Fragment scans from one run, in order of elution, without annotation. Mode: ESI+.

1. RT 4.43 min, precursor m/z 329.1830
strong (>30%): 149.0600 329.1837
medium (5-30%): 105.0350 148.0743
weak (<5%): 83.0867 97.0667 109.0614 111.0802 119.0861 122.1015 131.0863 145.1017 175.1082 180.1008 257.1575

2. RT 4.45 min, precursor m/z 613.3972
strong (>30%): 180.1010
medium (5-30%): 181.1052 182.0801 182.1169 303.1696 304.1731 305.1838 307.2008 319.1623 329.1840 468.2477 486.2596 611.3439
weak (<5%): 124.0762 126.0915 166.0828 168.1001 195.0864 247.1779 287.1386 288.1476 301.1483 308.2035 310.1743 317.1503 320.1720 343.1638 345.1490 345.1740 361.1729 470.2727 485.2545 593.3339

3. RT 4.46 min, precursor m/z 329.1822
strong (>30%): 149.0596 329.1811
medium (5-30%): 95.0891 105.0333 107.0873 119.0891 121.0655 123.0412 124.0746 137.0563 148.0738 150.0643 180.1016

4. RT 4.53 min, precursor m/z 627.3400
strong (>30%): 180.1011 291.1714 377.1715 502.2581 624.0361
medium (5-30%): 126.0910 166.0838 168.1007 181.1050 184.0955 195.0871 202.0842 275.1736 292.1280 292.1744 293.1875 303.1717 305.1848 309.1776 327.1302 329.1480 329.1833 334.2141 335.2083 337.1675 343.1628 359.1632 378.1620 466.2339 468.2474 470.2653 484.2450 486.2514 500.2386 625.0394 627.3329

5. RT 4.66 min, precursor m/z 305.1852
strong (>30%): 122.0969 180.1011 182.1172
medium (5-30%): 80.0529 83.0875 121.0637 121.0894 126.0907 134.0963 138.0892 162.0912 164.0710 181.1037 182.0786 247.1772
weak (<5%): 93.0705 108.0799 166.0868 243.1196

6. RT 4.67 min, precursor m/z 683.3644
strong (>30%): 194.1167 266.1010 303.1703
medium (5-30%): 126.0919 168.0993 180.1007 192.1040 204.1010 220.0956 250.1058 267.1038 268.1183 293.1829 304.1733 319.2004 391.1846 470.2642 595.3466
weak (<5%): 193.1057 195.0859 195.1205 205.1040 206.0791 222.1160 232.0936 248.0912 305.1831 320.2002 329.1831 333.1820 375.1892 389.1685 392.2145 393.2047 631.3448 681.3467

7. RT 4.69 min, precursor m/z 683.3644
strong (>30%): 266.1013
medium (5-30%): 180.1014 192.1008 194.1173 204.1007 220.0980 250.1053 265.1176 267.1046 293.1828 303.1700 319.2002 345.1805 391.1857 392.1899 470.2623
weak (<5%): 123.0427 126.0909 166.0876 168.1003 176.1048 181.1053 232.0957 248.0919 268.1159 294.1883 304.1748 305.1852 317.1855 320.2065 329.1875 369.1901 556.2634 595.3429 681.3456 683.3602

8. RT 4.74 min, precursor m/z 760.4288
strong (>30%): 343.1644 468.2489 760.4282
medium (5-30%): 344.1682 456.2484 469.2522
weak (<5%): 180.1011 345.1726 470.2541

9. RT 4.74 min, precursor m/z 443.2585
strong (>30%): 126.0913 168.1014 343.1644
medium (5-30%): 83.0879 108.0817 123.0811 125.0841 150.0872 166.0841 180.1016 293.1829 318.1684 319.1688 331.1636 344.1667 345.1721
weak (<5%): 107.0841 121.1022 123.0414 145.1015 149.0994 152.0680 165.0914 167.0919 181.1075 221.1535 223.0965 233.1640 237.1041 257.1594 283.1407 323.1967 329.1494 408.2323 440.3530 441.2422

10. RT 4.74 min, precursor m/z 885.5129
strong (>30%): 885.5121
medium (5-30%): 180.1012 343.1645 468.2481 469.2513 581.3317 591.3173 593.3333 594.3364 760.4290 761.4318 883.4962
weak (<5%): 181.1053 303.1691 305.1847 344.1678 454.2358 456.2456 457.2552 466.2299 467.2325 470.2553 579.3102 582.3344 592.3188 595.3408 633.3231 634.3365 635.3431 758.4130 759.4164 762.4346 882.4809

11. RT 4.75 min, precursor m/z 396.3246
strong (>30%): 396.3252
weak (<5%): 81.0717 107.0497 108.0820 109.1040 143.0896 149.0971 150.0894 157.0546 161.0928 163.0726 163.1150 168.1017 171.1183 175.0739 175.1102 180.1038 185.1290 189.1279 218.1177 227.1770 245.1879 272.1281 274.1433 330.2428 345.1789 359.2719 377.2818 381.3059

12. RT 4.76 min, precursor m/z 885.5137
strong (>30%): 468.2483 593.3337 885.5129
medium (5-30%): 180.1013 343.1652 456.2505 469.2528 581.3322 591.3200 594.3367 760.4283 761.4324 883.4966
weak (<5%): 303.1699 305.1869 344.1656 457.2497 466.2300 467.2382 470.2592 582.3361 592.3230 595.3409 596.3462 633.3290 634.3328 635.3442 758.4086 759.4186 762.4316 763.4366 882.4812

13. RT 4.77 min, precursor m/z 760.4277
strong (>30%): 343.1647 468.2482 760.4284
medium (5-30%): 180.1011 344.1681 456.2465 461.2466 469.2515
weak (<5%): 86.0980 126.0920 168.1035 181.1051 293.1869 303.1701 305.1871 343.1226 345.1657 443.2324 470.2590 472.2539 633.3316 635.3442 637.3134 758.4120

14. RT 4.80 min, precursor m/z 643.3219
strong (>30%): 180.1012
medium (5-30%): 181.1041 275.1759 303.1695 305.1853 310.1298 335.1407 347.1585 348.1637 375.1395 500.2236 501.2282 643.3154
weak (<5%): 126.0912 150.0903 168.1007 195.0918 206.0780 293.1813 306.1899 308.1096 336.1444 339.2283 342.2138 351.2306 374.1299 393.1656 400.2241 402.2367 435.2114 458.2311 471.2709 502.2238 527.3190

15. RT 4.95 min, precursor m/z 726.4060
strong (>30%): 180.1013 309.1434
medium (5-30%): 181.1040 305.1850 310.1473 422.2262 434.2288
weak (<5%): 206.0796 275.1777 297.1377 311.1474 432.2137 435.2287 595.3513

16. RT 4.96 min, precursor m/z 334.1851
strong (>30%): 149.0595
medium (5-30%): 93.0719 95.0871 97.0692 105.0335 106.0372 111.0426 115.0743 123.0785 135.1176 147.1177 150.0647 192.0981
weak (<5%): 81.0703 85.0284 91.0572 135.0801 137.0950 161.0950 169.0865

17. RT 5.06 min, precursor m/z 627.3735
strong (>30%): 192.1013 210.1118 335.1950
medium (5-30%): 126.0912 150.0890 180.1007 193.1041 211.1146 336.1992 624.0312
weak (<5%): 123.0424 147.1133 181.0838 181.1025 195.0896 197.0771 208.0990 212.1163 301.1525 305.1878 311.1448 333.1832 336.1427 401.1761 500.2356 501.2422 589.3002 607.3359 625.0296 625.3134

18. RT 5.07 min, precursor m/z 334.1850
strong (>30%): 149.0597
medium (5-30%): 105.0343 123.0801 150.0621 192.1000
weak (<5%): 95.0842 105.0715 121.1021 147.1165 149.0926 149.1344 150.0923

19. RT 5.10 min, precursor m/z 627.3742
strong (>30%): 192.1007 210.1112 335.1957
medium (5-30%): 150.0921 180.1009 193.1053 211.1150 285.1603 336.2000 462.2004
weak (<5%): 123.0400 126.0919 168.1025 195.0904 297.1231 311.1425 444.1915 624.0286

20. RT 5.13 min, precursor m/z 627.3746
strong (>30%): 192.1009 210.1113 335.1963
medium (5-30%): 126.0916 180.1011 193.1048 211.1155 336.1995 462.1992 624.0359
weak (<5%): 150.0918 166.0859 181.1011 267.1175 279.1129 283.1055 285.1578 293.1811 297.1267 303.1707 311.1375 353.2273 625.0441

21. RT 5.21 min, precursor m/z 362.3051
strong (>30%): 91.0556 270.2422 362.3048
medium (5-30%): 163.0746 271.2469
weak (<5%): 92.0581 105.0353 123.0795 159.1174 161.1297 180.1050

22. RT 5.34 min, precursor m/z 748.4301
strong (>30%): 180.1011 456.2493
medium (5-30%): 164.0732 181.1056 303.1665 305.1849 331.1643 332.1675 457.2522
weak (<5%): 113.0584 126.0925 137.0575 152.0709 166.0849 197.0773 209.0761 269.1300 281.1387 293.1859 311.1495 329.1542 397.1808 403.1945 433.1951 455.2642 458.2570 745.4171

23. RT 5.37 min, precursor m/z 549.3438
strong (>30%): 180.1010 257.1636
medium (5-30%): 134.0962 181.1041 258.1674
weak (<5%): 126.0925 132.0803 299.1737 300.1835 305.1843 424.2612 425.2669 549.3454

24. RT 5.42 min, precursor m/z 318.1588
strong (>30%): 180.1009 206.0485 224.0574
medium (5-30%): 137.0598 149.0580 181.1046 242.0684
weak (<5%): 98.0601 105.0422 120.0823 121.0866 126.0919 136.1107 138.0941 162.0943 168.0351 188.0391 207.0540 222.0444 225.0611 240.0600 295.1391

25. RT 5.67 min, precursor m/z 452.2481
strong (>30%): 413.2661
medium (5-30%): 309.2565 310.2597 355.2630 373.2742 414.2697
weak (<5%): 145.1018 161.1319 215.1790 337.2507 356.2661 431.2744

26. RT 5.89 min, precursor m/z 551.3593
strong (>30%): 136.1116 180.1005 259.1797
medium (5-30%): 97.0661 126.0891 134.0953 181.1046 193.0846 195.0873 299.1763 300.1810 301.1864 303.1676 305.1875 337.1010 424.2589 425.2682 549.3459
weak (<5%): 109.0655 124.0779 125.0592 133.1003 149.0957 150.1362 163.0754 165.0894 182.1064 209.0805 237.1108 257.1680 259.1269 260.1867 307.1525 426.2714 511.2318 549.2406

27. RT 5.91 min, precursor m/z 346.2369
strong (>30%): 123.0442
medium (5-30%): 124.0481 131.0479 149.0596 159.0790 163.0738 189.0903 346.2356
weak (<5%): 107.0527 121.1036 123.1139 137.0581 147.0447 161.0625 163.1135 168.1370 169.0859 175.0764 177.0928

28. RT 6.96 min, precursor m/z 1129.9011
strong (>30%): 359.2936
medium (5-30%): 341.2832 360.2971
weak (<5%): 149.1321 163.1475 169.1212 177.1633 195.1373 209.1529 223.1685 245.2249 249.1837 263.2000 323.2726 342.2863 361.3004

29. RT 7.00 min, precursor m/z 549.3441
strong (>30%): 257.1638
medium (5-30%): 180.1006 258.1672

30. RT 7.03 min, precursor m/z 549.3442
strong (>30%): 257.1643
medium (5-30%): 180.1025 258.1669
weak (<5%): 97.0666 123.0441 123.0818 141.0923 181.0877 193.0843 253.1376 259.1721 422.2386 547.3614

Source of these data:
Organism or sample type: Homo sapiens
MS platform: maXis
Preparation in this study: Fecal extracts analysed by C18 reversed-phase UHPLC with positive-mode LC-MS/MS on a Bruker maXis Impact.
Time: baseline
Method: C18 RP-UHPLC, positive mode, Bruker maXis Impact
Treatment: baseline before ketone supplementation
Material: feces
Project: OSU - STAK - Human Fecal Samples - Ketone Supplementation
